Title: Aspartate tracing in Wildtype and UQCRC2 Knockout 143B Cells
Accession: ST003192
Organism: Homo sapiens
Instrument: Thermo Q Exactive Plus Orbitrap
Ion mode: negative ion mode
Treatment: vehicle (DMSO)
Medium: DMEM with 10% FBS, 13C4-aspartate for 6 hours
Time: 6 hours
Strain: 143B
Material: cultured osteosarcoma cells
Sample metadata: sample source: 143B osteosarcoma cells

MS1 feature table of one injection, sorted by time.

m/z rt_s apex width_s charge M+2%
137.096 526 4.2e4 9 - -
150.001 526 3.6e4 9 - -
143.034 526 3.5e4 7 - -
273.085 526 2.9e4 14 - -
281.212 526 2.5e4 10 - -
273.092 526 2.0e5 13 1 22
306.100 526 1.0e5 17 - -
361.996 526 8.7e4 17 - -
672.208 526 6.5e4 14 - -
245.062 528 1.7e5 16 1 -
151.061 528 1.1e5 6 - -
71.012 528 1.0e5 9 - -
427.124 528 6.3e4 11 - -
179.045 528 6.3e4 16 - -
855.273 528 5.5e4 10 - -
96.971 528 5.0e4 9 - -
104.060 528 4.3e4 11 - -
255.081 528 4.1e4 11 - -
108.044 528 4.1e4 28 - -
401.100 528 3.3e4 10 - -
305.896 528 3.2e4 9 - -
548.190 528 1.6e5 10 1 -
306.254 528 4.4e4 4 - -
306.110 528 4.3e4 9 - -
304.115 528 3.9e4 19 - -
584.167 528 3.2e4 10 - -
397.114 528 2.9e4 11 - -
125.899 529 1.1e5 9 - -
160.006 529 1.1e5 16 - -
98.972 529 7.5e4 13 - -
226.048 529 6.8e4 14 - -
243.075 529 6.6e4 11 - -
127.896 529 5.4e4 50 - -
445.090 529 4.8e4 10 - -
133.064 529 4.8e4 10 - -
365.124 529 4.6e4 11 - -
306.025 529 4.5e4 6 - -
351.093 529 4.0e4 11 - -
146.054 530 1.3e5 7 - -
146.059 530 9.1e4 7 - -
200.068 530 8.8e4 13 - -
114.935 530 6.5e4 31 - -
91.029 530 6.3e4 7 - -
156.065 530 4.8e4 13 - -
337.093 530 4.5e4 10 - -
211.133 530 3.9e4 28 - -
241.144 530 3.2e4 34 - -
255.215 530 2.7e4 13 - -
223.133 530 2.6e4 4 - -
186.157 530 2.6e4 7 - -
243.196 530 2.5e4 4 - -
695.243 532 1.5e5 13 - -
146.102 532 1.4e5 7 - -
123.992 532 8.2e4 11 - -
133.051 532 7.0e4 17 - -
151.039 532 6.7e4 71 - -
842.296 532 5.6e4 11 - -
219.038 532 5.1e4 13 - -
287.101 532 4.7e4 10 - -
234.157 532 4.7e4 4 - -
150.057 532 4.2e4 6 - -
282.244 532 3.4e4 17 - -
257.090 532 3.1e4 6 - -
357.035 532 2.5e4 11 - -
349.119 532 2.3e4 9 - -
229.144 532 2.7e4 6 - -
154.026 533 1.7e5 16 - -
145.987 533 1.5e5 14 - -
659.231 533 8.6e4 12 - -
215.051 533 6.6e4 14 - -
110.984 533 3.9e4 9 - -
307.008 533 3.2e4 10 - -
223.181 533 2.5e4 4 - -
160.042 535 5.4e4 10 - -
878.309 535 4.5e4 10 - -
152.070 535 4.1e4 6 - -
138.979 535 3.9e4 10 - -
184.097 535 3.7e4 7 - -
254.248 535 2.7e4 39 - -
512.177 535 3.5e4 13 - -
175.037 536 1.6e5 14 - -
349.018 536 1.3e5 9 - -
468.129 536 9.2e4 20 1 -
100.039 536 6.8e4 28 - -
159.128 536 6.2e4 16 - -
102.058 536 5.5e4 9 - -
293.099 536 4.9e4 7 - -
351.014 536 4.5e4 11 - -
332.121 536 3.0e4 6 - -
77.968 536 2.8e4 6 - -
660.234 536 2.7e4 13 1 -
242.183 536 2.5e4 9 - -
186.025 538 9.9e4 18 - -
164.070 538 6.2e4 10 - -
127.014 538 4.1e4 23 - -
229.067 538 3.7e4 13 - -
696.246 538 3.7e4 16 - -
284.061 538 3.5e4 13 - -
499.135 538 2.9e4 9 - -
343.090 539 1.1e5 11 1 -
315.068 539 1.0e5 11 - -
183.969 539 8.4e4 11 - -
146.028 539 6.4e4 7 - -
72.008 539 4.6e4 7 - -
357.133 539 4.3e4 16 - -
331.055 539 4.2e4 10 - -
97.148 539 3.9e4 6 - -
192.102 539 3.3e4 19 - -
236.105 539 2.4e4 4 - -
350.016 539 2.4e4 10 - -
532.084 539 2.3e4 11 - -
168.027 540 1.9e5 20 - -
160.060 540 1.4e5 13 - -
187.024 540 1.0e5 19 - -
498.133 540 6.5e4 8 - -
245.971 540 4.9e4 10 - -
488.162 540 3.0e4 10 - -
92.024 540 2.8e4 7 - -
321.087 540 2.8e4 21 - -
337.063 540 2.5e4 7 - -
329.123 540 2.5e4 4 - -
132.023 542 1.1e5 6 - -
125.899 542 9.2e4 7 - -
157.128 542 7.3e4 29 - -
132.078 542 5.6e4 11 - -
120.055 542 5.2e4 9 - -
136.049 542 4.9e4 7 - -
336.998 542 4.9e4 10 - -
165.054 542 3.1e4 7 - -
518.068 542 2.9e4 10 - -
319.109 542 2.6e4 9 - -
335.003 542 1.3e5 7 - -
339.016 542 4.3e4 7 - -
475.098 542 2.6e4 9 1 -
118.032 543 1.6e5 16 - -
300.049 543 1.5e5 13 - -
334.125 543 1.1e5 10 1 -
143.034 543 9.2e4 10 - -
305.078 543 7.1e4 7 - -
131.089 543 7.1e4 165 - -
138.046 543 7.1e4 17 - -
217.082 543 5.8e4 13 - -
214.070 543 5.1e4 116 - -
137.039 543 4.8e4 11 - -
181.086 543 4.2e4 48 - -
141.018 543 4.1e4 16 - -
81.044 543 3.9e4 7 - -
267.072 543 3.4e4 10 - -
156.110 543 2.7e4 7 - -
307.114 543 2.4e4 10 - -
301.052 543 1.0e5 9 1 14
484.118 543 4.1e4 7 - -
317.039 543 2.6e4 9 - -
356.985 543 2.4e4 9 - -
362.993 543 2.3e4 11 - -
90.046 545 6.7e4 10 - -
207.955 545 5.8e4 19 - -
315.096 545 5.2e4 11 - -
100.932 545 4.9e4 13 - -
336.000 545 4.2e4 7 - -
329.060 545 3.5e4 10 1 -
111.080 545 3.4e4 6 - -
323.035 545 2.9e4 6 - -
299.259 545 2.5e4 13 - -
325.998 545 2.7e4 9 - -
133.026 546 8.8e4 14 - -
206.957 546 6.9e4 13 - -
105.018 546 5.7e4 36 - -
127.039 546 4.7e4 48 - -
305.065 546 3.4e4 10 - -
116.034 546 3.1e4 9 - -
272.054 546 3.0e4 11 - -
99.019 546 2.7e4 20 - -
211.968 546 2.4e4 7 - -
295.076 546 2.4e4 12 - -
474.146 546 4.1e4 11 - -
303.023 546 2.6e4 10 - -
205.960 548 1.8e5 17 - -
132.024 548 1.3e5 9 - -
325.000 548 8.6e4 10 - -
322.982 548 6.0e4 9 - -
84.008 548 3.8e4 58 - -
156.065 548 3.6e4 41 - -
143.959 548 3.6e4 9 - -
133.064 548 3.1e4 9 - -
168.049 548 2.8e4 11 - -
113.034 548 2.7e4 6 - -
461.083 548 2.7e4 12 1 -
188.100 548 2.3e4 6 - -
320.987 548 1.4e5 10 - -
291.063 548 1.4e5 11 - -
287.037 548 8.3e4 10 1 13
304.060 548 7.9e4 13 - -
321.984 548 3.7e4 9 - -
269.089 548 2.4e4 10 - -
495.033 548 2.3e4 11 - -
191.019 549 1.9e5 52 - -
247.093 549 7.8e4 13 1 -
209.973 549 5.9e4 17 - -
115.919 549 5.5e4 10 - -
164.070 549 5.5e4 207 - -
229.011 549 4.7e4 10 - -
326.996 549 4.1e4 10 - -
143.974 549 3.8e4 10 - -
158.024 549 3.8e4 12 - -
618.252 549 2.7e4 13 - -
231.955 549 4.9e4 10 - -
342.969 549 2.4e4 9 - -
526.132 549 2.3e4 13 - -
259.022 550 1.6e5 10 - -
291.050 550 4.8e4 10 - -
393.094 550 4.1e4 16 - -
159.129 550 3.9e4 10 - -
144.065 550 3.1e4 35 - -
223.926 550 3.0e4 13 - -
308.098 550 2.8e4 12 - -
211.169 550 2.5e4 19 - -
632.267 551 3.7e4 14 1 -
398.985 551 3.0e4 12 - -
154.011 552 1.1e5 14 - -
322.044 552 7.7e4 15 - -
120.979 552 4.8e4 14 - -
346.055 552 3.1e4 20 - -
604.130 552 3.7e4 13 1 -
365.048 552 3.6e4 12 - -
606.114 553 5.7e4 13 - -
755.074 553 5.1e4 20 - -
616.149 553 4.3e4 16 1 -
313.044 554 1.6e5 12 1 -
192.017 555 1.2e5 14 - -
303.035 555 6.9e4 12 2 -
629.060 555 4.6e4 21 - -
176.935 555 3.1e4 6 - -
421.064 555 9.0e4 10 - -
684.051 555 8.8e4 12 1 10
304.038 555 3.7e4 10 - -
157.115 556 7.2e4 32 - -
517.112 556 6.0e4 14 - -
187.133 556 4.7e4 53 - -
158.081 556 4.6e4 45 - -
839.091 556 4.5e4 13 - -
123.080 556 4.4e4 38 - -
617.058 556 3.9e4 16 2 -
288.005 556 3.8e4 13 - -
494.047 556 3.6e4 14 - -
460.086 556 3.1e4 13 - -
443.046 556 3.1e4 9 - -
187.106 556 2.4e4 17 - -
563.067 556 3.1e4 16 1 -
125.899 558 8.3e4 7 - -
136.890 558 6.3e4 35 - -
202.071 558 5.0e4 29 - -
91.029 558 3.9e4 12 - -
474.058 558 3.3e4 10 - -
112.050 558 2.8e4 10 - -
606.034 558 1.3e5 7 - -
323.028 558 1.3e5 15 - -
273.038 558 9.0e4 16 - -
232.010 558 7.1e4 10 - -
631.068 558 2.4e4 27 - -
443.034 558 2.3e4 10 - -
380.026 559 6.8e4 9 - -
511.107 559 5.3e4 16 - -
149.046 559 5.2e4 22 - -
141.054 559 4.8e4 43 - -
302.028 559 4.2e4 12 - -
105.054 559 3.0e4 28 - -
483.041 559 2.6e4 9 - -
214.188 559 2.6e4 22 - -
652.151 559 2.5e4 9 - -
495.182 559 5.9e4 9 1 -
243.098 559 5.6e4 21 - -
231.997 559 4.4e4 10 - -
628.057 561 2.0e5 20 - -
248.957 561 9.4e4 9 - -
346.893 561 4.7e4 10 - -
269.916 561 4.4e4 13 - -
481.166 561 4.0e4 13 1 -
493.026 561 3.9e4 13 1 -
178.883 561 3.4e4 12 - -
120.044 561 3.3e4 13 - -
157.131 561 3.3e4 12 - -
133.065 561 3.0e4 20 - -
191.107 561 3.0e4 9 - -
98.972 561 2.8e4 13 - -
165.055 561 2.7e4 16 - -
435.145 561 2.6e4 9 - -
170.089 561 2.4e4 10 - -
509.197 561 2.4e4 13 - -
228.957 561 2.0e5 13 - -
356.999 561 3.8e4 10 - -
402.008 561 2.5e4 10 - -
134.893 562 1.8e5 36 - -
74.023 562 1.6e5 29 - -
200.173 562 5.6e4 94 - -
197.154 562 4.0e4 45 - -
137.023 562 3.7e4 48 - -
644.030 562 3.6e4 19 - -
416.966 562 3.6e4 10 - -
170.081 562 3.5e4 40 - -
266.967 562 2.5e4 7 - -
440.911 562 3.2e4 10 - -
258.038 563 1.7e5 15 1 -
167.056 563 1.2e5 26 - -
103.039 563 9.5e4 29 - -
157.128 563 8.1e4 25 - -
150.039 563 5.5e4 12 - -
175.024 563 5.0e4 13 - -
317.027 563 4.1e4 9 - -
237.134 563 3.1e4 9 - -
156.138 563 3.0e4 23 - -
81.044 563 2.7e4 17 - -
328.980 564 3.3e4 15 - -
133.990 565 7.6e4 109 - -
168.049 565 4.0e4 22 - -
402.922 565 3.6e4 13 - -
324.945 565 2.0e5 15 1 7
360.970 565 7.1e4 9 - -
274.104 566 1.0e5 19 - -
399.009 566 8.8e4 10 - -
276.128 566 5.9e4 10 - -
178.959 566 5.6e4 15 - -
380.078 566 4.6e4 10 1 -
83.049 566 4.5e4 103 - -
215.128 566 3.6e4 38 - -
238.108 566 3.5e4 23 - -
190.972 566 3.2e4 9 - -
167.043 566 3.1e4 13 - -
200.941 566 2.9e4 12 - -
188.055 566 2.6e4 13 - -
161.008 566 2.5e4 9 - -
97.064 566 2.3e4 15 - -
445.122 567 7.2e4 9 1 -
498.057 567 4.5e4 13 1 -
203.066 568 7.2e4 26 - -
363.098 568 6.5e4 13 - -
251.003 568 5.4e4 10 - -
177.039 568 2.6e4 10 - -
93.030 568 2.4e4 6 - -
180.957 568 2.3e4 7 - -
253.050 569 2.0e5 15 1 -
125.899 569 6.2e4 7 - -
90.932 569 4.7e4 23 - -
82.953 569 4.3e4 13 - -
99.924 569 3.9e4 35 - -
297.106 569 3.5e4 13 - -
127.014 569 3.5e4 30 - -
143.914 569 3.1e4 10 - -
237.871 569 3.0e4 10 - -
135.970 569 2.7e4 10 - -
328.058 570 1.4e5 13 - -
107.035 571 2.1e5 6 - -
233.077 571 1.6e5 13 1 -
229.082 571 1.4e5 10 1 4
74.992 571 1.3e5 29 - -
260.088 571 1.1e5 12 1 -
145.050 571 7.6e4 7 - -
83.024 571 7.2e4 9 - -
257.114 571 6.7e4 13 1 -
120.055 571 5.8e4 16 - -
239.016 571 5.7e4 12 - -
140.964 571 5.1e4 6 - -
208.934 571 4.8e4 7 - -
238.870 571 3.9e4 6 - -
134.959 571 3.4e4 10 - -
406.902 571 3.3e4 10 1 -
136.862 571 3.2e4 16 - -
171.040 571 3.1e4 10 - -
195.138 571 2.8e4 20 - -
192.910 571 2.7e4 10 - -
149.055 571 2.3e4 6 - -
150.091 571 2.3e4 6 - -
187.061 571 2.3e4 9 - -
344.032 571 2.3e4 15 - -
172.957 572 1.8e5 12 - -
154.946 572 1.1e5 12 - -
195.905 572 6.6e4 16 - -
240.870 572 6.1e4 10 - -
168.026 572 5.3e4 19 - -
185.056 572 4.2e4 13 - -
328.046 572 3.8e4 15 1 -
137.034 572 3.8e4 30 - -
234.872 572 3.0e4 9 - -
232.924 572 3.1e4 10 - -
125.898 574 7.5e4 7 - -
96.976 574 6.3e4 51 - -
117.927 574 5.4e4 17 - -
108.020 574 3.2e4 7 - -
184.097 574 3.1e4 7 - -
126.091 574 2.7e4 17 - -
219.061 575 8.1e4 7 - -
203.019 575 7.0e4 25 - -
157.128 575 6.9e4 16 - -
154.997 575 6.3e4 13 - -
306.989 575 6.0e4 9 - -
272.883 575 4.6e4 10 - -
93.000 575 2.9e4 17 - -
246.073 575 2.6e4 6 - -
113.034 575 2.4e4 10 - -
270.968 575 5.5e4 10 - -
